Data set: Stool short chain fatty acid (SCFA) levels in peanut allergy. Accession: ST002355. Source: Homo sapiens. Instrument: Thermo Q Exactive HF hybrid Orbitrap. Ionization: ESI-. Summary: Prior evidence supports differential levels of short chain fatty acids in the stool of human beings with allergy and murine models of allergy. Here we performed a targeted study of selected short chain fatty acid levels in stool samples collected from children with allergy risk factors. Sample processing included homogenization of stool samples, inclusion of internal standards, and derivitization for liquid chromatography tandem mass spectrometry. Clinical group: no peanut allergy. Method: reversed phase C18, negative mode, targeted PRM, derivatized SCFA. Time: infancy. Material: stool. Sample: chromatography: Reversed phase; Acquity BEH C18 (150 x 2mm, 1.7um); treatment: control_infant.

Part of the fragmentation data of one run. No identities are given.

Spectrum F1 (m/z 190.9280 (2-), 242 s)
102.948[100]; 146.938[25]
58.958[10]; 87.924[5]

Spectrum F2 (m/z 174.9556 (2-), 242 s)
146.960[100]; 118.965[20]
174.955[10]

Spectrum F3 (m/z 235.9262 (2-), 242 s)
103.919[100]; 87.924[47]
146.938[36]; 102.948[28]
106.943[12]; 88.932[10]
164.930[10]; 123.946[8]
190.928[8]; 90.948[7]
104.927[5]; 101.940[5]
105.935[5]; 145.930[4]

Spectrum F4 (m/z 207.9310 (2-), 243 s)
103.919[100]; 87.924[81]
179.936[25]; 123.945[16]
104.927[14]; 105.935[13]
61.987[7]; 106.943[7]
118.943[5]; 88.932[5]

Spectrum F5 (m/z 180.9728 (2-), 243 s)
136.983[100]; 92.993[35]
112.985[35]; 180.973[26]
92.919[18]; 136.909[11]
83.024[8]

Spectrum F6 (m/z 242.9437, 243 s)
174.956[100]; 146.960[62]
118.965[5]

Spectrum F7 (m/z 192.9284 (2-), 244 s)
90.932[100]; 102.932[29]
146.922[24]; 89.925[6]

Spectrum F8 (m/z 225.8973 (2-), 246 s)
123.901[100]; 141.912[74]
122.893[49]; 136.909[24]
87.924[22]; 135.901[17]
92.919[8]; 103.919[8]
91.910[7]; 102.602[7]
189.619[7]; 53.844[6]
50.495[6]; 108.093[6]

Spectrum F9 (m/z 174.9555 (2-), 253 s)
146.960[100]; 118.965[20]
174.956[11]

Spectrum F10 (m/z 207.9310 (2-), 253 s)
103.919[100]; 87.924[96]
179.936[26]; 105.935[15]
104.927[13]; 123.946[11]
88.932[8]; 118.943[7]
106.943[7]; 145.930[6]
61.987[5]; 90.948[5]
74.953[5]; 162.933[4]

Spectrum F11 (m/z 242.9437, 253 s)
174.956[100]; 146.960[61]

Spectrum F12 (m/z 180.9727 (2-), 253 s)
136.983[100]; 112.985[58]
83.024[51]; 92.993[32]
180.973[26]; 92.919[8]
112.922[8]; 136.909[6]

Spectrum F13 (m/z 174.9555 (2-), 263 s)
146.960[100]; 118.965[19]
174.955[11]

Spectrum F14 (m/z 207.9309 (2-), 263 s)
103.919[100]; 87.924[83]
179.936[21]; 105.934[12]
104.927[12]; 123.945[11]
88.932[8]; 118.942[6]
106.943[6]; 61.987[5]

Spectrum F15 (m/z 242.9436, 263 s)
174.956[100]; 146.960[75]
118.965[5]

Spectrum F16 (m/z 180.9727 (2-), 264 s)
136.983[100]; 83.024[63]
112.985[61]; 92.993[33]
180.973[27]; 112.922[10]
92.919[7]; 136.909[6]

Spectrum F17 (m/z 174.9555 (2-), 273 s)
146.960[100]; 118.965[20]
174.955[11]

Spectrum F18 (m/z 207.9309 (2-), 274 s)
103.919[100]; 87.924[76]
179.936[25]; 123.945[18]
104.927[13]; 105.934[10]
118.943[8]; 106.942[7]
145.929[6]; 88.932[5]

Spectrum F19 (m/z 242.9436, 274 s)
174.955[100]; 146.960[65]
118.965[4]

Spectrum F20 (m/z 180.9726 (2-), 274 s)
136.983[100]; 112.985[60]
83.024[54]; 92.993[35]
180.973[26]; 112.922[8]
92.919[8]; 136.909[4]

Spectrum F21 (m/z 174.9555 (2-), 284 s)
146.960[100]; 118.965[21]
174.955[11]

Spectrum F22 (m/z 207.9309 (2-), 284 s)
103.919[100]; 87.924[69]
179.936[23]; 123.945[13]
104.927[12]; 105.935[10]
106.943[5]; 88.932[5]
118.943[5]; 61.987[5]
163.986[4]

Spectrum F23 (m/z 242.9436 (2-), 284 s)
174.955[100]; 146.960[70]
118.965[5]

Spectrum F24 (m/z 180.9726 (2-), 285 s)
136.983[100]; 112.985[64]
83.024[58]; 92.993[33]
180.973[23]; 112.921[8]
92.919[7]; 136.909[6]

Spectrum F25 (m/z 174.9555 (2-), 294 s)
146.960[100]; 118.965[20]
174.956[11]

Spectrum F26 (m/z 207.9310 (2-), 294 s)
103.919[100]; 87.924[81]
179.936[22]; 123.946[16]
104.927[9]; 105.935[9]
106.942[8]; 88.932[6]
118.943[5]

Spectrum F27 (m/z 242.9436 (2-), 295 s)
174.955[100]; 146.960[65]
118.965[4]

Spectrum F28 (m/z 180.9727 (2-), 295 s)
136.983[100]; 112.985[59]
83.024[50]; 92.993[34]
180.973[25]; 92.919[8]
112.921[7]; 136.909[5]

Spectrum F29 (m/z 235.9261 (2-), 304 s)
103.919[100]; 87.924[50]
146.938[41]; 102.948[36]
145.930[18]; 88.932[16]
106.942[14]; 164.930[14]
101.940[8]; 104.927[8]
190.928[8]; 90.948[7]
105.935[5]

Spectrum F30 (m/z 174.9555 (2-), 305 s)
146.960[100]; 118.965[20]
174.956[11]

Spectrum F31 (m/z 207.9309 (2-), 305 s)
103.919[100]; 87.924[82]
179.935[24]; 123.945[18]
104.927[12]; 105.935[11]
118.943[7]; 106.942[7]
88.932[6]; 61.987[5]

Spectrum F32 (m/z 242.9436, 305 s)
174.955[100]; 146.960[66]
118.965[5]

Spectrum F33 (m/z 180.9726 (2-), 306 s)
136.983[100]; 112.985[55]
83.024[51]; 92.993[34]
180.973[24]; 92.919[7]
112.922[6]; 136.909[5]

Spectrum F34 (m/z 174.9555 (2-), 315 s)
146.960[100]; 118.965[20]
174.956[11]

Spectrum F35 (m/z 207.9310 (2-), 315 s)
103.919[100]; 87.924[78]
179.936[27]; 123.946[15]
104.927[15]; 105.935[12]
106.942[8]; 61.987[8]
88.932[7]; 118.943[5]
90.948[4]

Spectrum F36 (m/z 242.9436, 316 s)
174.955[100]; 146.960[58]
118.965[5]

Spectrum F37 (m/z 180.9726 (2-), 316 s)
136.983[100]; 112.985[59]
83.024[48]; 92.993[35]
180.973[23]; 92.919[8]
112.922[7]; 136.909[5]

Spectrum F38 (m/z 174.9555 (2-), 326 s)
146.960[100]; 118.965[21]
174.955[10]

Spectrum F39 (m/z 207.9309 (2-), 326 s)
103.919[100]; 87.924[73]
179.936[25]; 123.945[12]
104.927[12]; 105.935[12]
118.943[7]; 106.943[6]
88.932[6]; 61.987[6]

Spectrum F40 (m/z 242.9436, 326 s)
174.955[100]; 146.960[63]
118.965[6]

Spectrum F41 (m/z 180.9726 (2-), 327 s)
136.983[100]; 112.985[58]
92.993[32]; 83.024[26]
180.973[23]; 92.919[7]
136.909[5]; 138.038[5]
112.921[4]

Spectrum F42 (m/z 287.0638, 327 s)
61.987[100]; 224.068[6]

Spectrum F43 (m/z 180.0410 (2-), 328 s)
137.035[100]; 180.041[43]
178.025[13]; 122.024[12]
150.019[9]; 136.983[6]
107.037[5]

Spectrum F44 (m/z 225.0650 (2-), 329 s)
153.050[100]; 152.046[57]
138.038[48]; 139.022[30]
137.035[27]; 138.020[20]
123.027[7]; 107.032[5]
122.024[4]

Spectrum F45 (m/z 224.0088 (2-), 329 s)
152.046[100]; 137.035[48]
138.019[29]; 122.024[7]
106.029[5]

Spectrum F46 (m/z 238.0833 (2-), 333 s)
194.057[100]; 152.046[19]
151.051[13]; 238.083[12]
137.034[7]; 122.024[4]

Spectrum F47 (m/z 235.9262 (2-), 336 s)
103.919[100]; 87.924[55]
146.938[46]; 102.948[35]
145.930[16]; 88.932[15]
164.930[13]; 190.928[13]
106.942[12]; 90.947[10]
101.940[7]; 105.935[6]
123.946[6]

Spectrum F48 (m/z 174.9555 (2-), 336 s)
146.960[100]; 118.965[21]
174.956[11]

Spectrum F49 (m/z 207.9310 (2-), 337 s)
103.919[100]; 87.924[75]
179.936[25]; 123.945[16]
104.927[12]; 105.935[11]
106.942[7]; 88.932[7]
118.943[7]; 61.987[7]

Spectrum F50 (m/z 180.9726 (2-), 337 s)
136.983[100]; 112.985[65]
83.024[44]; 92.993[38]
180.973[24]; 138.038[8]
92.919[8]; 136.909[5]
112.921[5]

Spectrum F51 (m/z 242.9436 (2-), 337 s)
174.955[100]; 146.960[65]
118.965[5]

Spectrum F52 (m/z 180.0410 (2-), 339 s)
137.035[100]; 180.041[46]
122.024[14]; 136.983[13]
83.024[13]; 178.025[11]
150.019[7]; 112.985[7]
107.037[5]; 92.993[5]
92.919[4]

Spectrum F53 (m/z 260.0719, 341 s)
61.987[100]

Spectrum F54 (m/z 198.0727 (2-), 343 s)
154.055[100]; 138.039[81]
155.073[81]; 123.027[51]
153.052[41]; 154.068[38]
179.029[34]; 137.035[32]
151.023[27]; 122.024[21]
179.062[16]; 180.068[11]
151.078[11]; 150.019[7]
93.029[6]; 178.025[6]
150.071[5]

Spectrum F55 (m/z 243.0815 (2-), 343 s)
197.076[100]; 174.956[23]
146.960[21]; 118.752[11]
127.558[11]; 111.308[10]
148.329[10]; 139.050[10]
132.322[9]; 83.513[9]
92.177[9]; 145.270[9]
89.652[9]

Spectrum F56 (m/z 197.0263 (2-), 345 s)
153.052[100]; 137.035[81]
154.070[73]; 122.024[46]
178.025[36]; 150.019[30]
153.064[22]; 178.059[9]
179.065[8]; 150.075[6]
92.026[6]; 106.029[5]
107.036[4]

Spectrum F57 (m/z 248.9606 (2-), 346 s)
112.985[100]; 180.912[7]

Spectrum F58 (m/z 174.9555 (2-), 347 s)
146.960[100]; 118.965[19]
174.955[10]

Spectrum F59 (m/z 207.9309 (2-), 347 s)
103.919[100]; 87.924[72]
179.935[18]; 123.945[10]
105.935[10]; 104.927[10]
118.943[8]; 61.987[7]
106.943[5]; 88.932[5]

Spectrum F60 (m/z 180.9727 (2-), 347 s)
136.983[100]; 112.985[62]
92.993[32]; 180.973[29]
83.024[24]; 92.919[7]
112.922[4]

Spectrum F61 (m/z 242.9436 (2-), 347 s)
174.955[100]; 146.960[63]
118.965[5]

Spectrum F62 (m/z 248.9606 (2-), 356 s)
112.985[100]; 180.912[9]
220.923[5]

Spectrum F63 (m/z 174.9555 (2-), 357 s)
146.960[100]; 118.965[19]
174.955[10]

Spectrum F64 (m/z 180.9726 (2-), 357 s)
136.983[100]; 112.985[64]
83.024[38]; 92.993[33]
180.973[24]; 92.919[8]
136.909[5]; 112.921[4]

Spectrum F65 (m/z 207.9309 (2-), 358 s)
103.919[100]; 87.924[87]
179.935[26]; 123.945[15]
104.927[14]; 105.935[9]
118.943[8]; 106.943[5]
88.932[5]

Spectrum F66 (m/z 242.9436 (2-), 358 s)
174.955[100]; 146.960[72]
118.965[5]

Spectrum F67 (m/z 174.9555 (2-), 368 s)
146.960[100]; 118.965[20]
174.956[11]

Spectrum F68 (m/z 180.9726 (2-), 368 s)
136.983[100]; 112.985[58]
83.024[42]; 92.993[38]
180.973[23]; 92.919[8]
112.922[5]

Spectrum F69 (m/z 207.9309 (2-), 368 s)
103.919[100]; 87.924[82]
179.936[23]; 123.945[16]
104.927[12]; 105.935[9]
118.943[8]; 61.987[7]
106.942[6]; 88.932[5]
163.985[4]

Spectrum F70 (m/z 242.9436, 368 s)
174.955[100]; 146.960[64]
118.965[5]

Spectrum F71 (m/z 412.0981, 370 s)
112.985[100]; 68.995[20]

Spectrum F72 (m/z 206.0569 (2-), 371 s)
161.035[100]; 137.035[53]
206.057[34]; 68.013[27]
122.024[27]; 178.062[25]
131.037[19]; 165.030[8]
92.026[6]; 151.050[6]
160.051[4]

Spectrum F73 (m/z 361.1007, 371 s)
61.987[100]

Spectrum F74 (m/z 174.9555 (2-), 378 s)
146.960[100]; 118.965[20]
174.956[10]
